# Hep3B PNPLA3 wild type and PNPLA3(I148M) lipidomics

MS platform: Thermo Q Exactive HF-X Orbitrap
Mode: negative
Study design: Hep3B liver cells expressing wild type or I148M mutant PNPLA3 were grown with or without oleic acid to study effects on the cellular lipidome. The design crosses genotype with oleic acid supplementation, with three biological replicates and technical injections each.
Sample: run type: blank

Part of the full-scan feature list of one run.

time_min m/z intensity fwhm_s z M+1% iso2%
14.84 692.857 2.4e4 13 - - -
14.84 322.887 1.8e4 44 - - -
14.84 521.494 1.7e4 11 - - -
14.84 261.010 1.3e4 8 - - -
14.86 857.572 2.8e4 15 - - -
14.86 796.592 2.3e4 12 - - -
14.86 243.947 2.1e4 45 - - -
14.86 462.880 1.5e4 6 - - -
14.86 688.957 1.4e4 8 - - -
14.88 754.581 2.0e4 22 - - -
14.88 394.893 1.4e4 8 - - -
14.89 273.034 1.4e4 15 - - -
14.91 236.105 2.6e4 43 - - -
14.91 371.901 1.8e4 9 - - -
14.91 696.507 1.8e4 13 - - -
14.91 1008.902 1.7e4 28 - - -
14.91 204.041 1.3e4 10 - - -
14.92 685.590 1.9e4 17 - - -
14.92 231.925 1.6e4 7 - - -
14.94 497.458 2.4e4 14 - - -
14.94 540.906 2.1e4 19 - - -
14.94 328.128 1.7e4 4 - - -
14.94 257.919 1.6e4 20 - - -
14.94 233.936 1.5e4 16 - - -
14.95 300.921 1.6e4 7 - - -
14.95 203.936 1.6e4 5 - - -
14.97 824.627 2.2e4 37 - - -
14.97 426.404 1.9e4 29 - - -
14.97 229.108 1.8e4 54 - - -
14.97 277.145 1.8e4 7 - - -
14.97 299.259 1.6e4 14 - - -
14.97 257.139 1.4e4 9 - - -
14.98 862.595 1.8e4 13 - - -
14.98 691.556 1.7e4 6 - - -
14.98 242.906 1.3e4 11 - - -
14.98 373.050 1.2e4 17 - - -
15.00 492.900 1.9e4 7 - - -
15.00 717.612 1.9e4 10 - - -
15.00 297.243 1.6e4 8 - - -
15.00 618.852 1.5e4 4 - - -
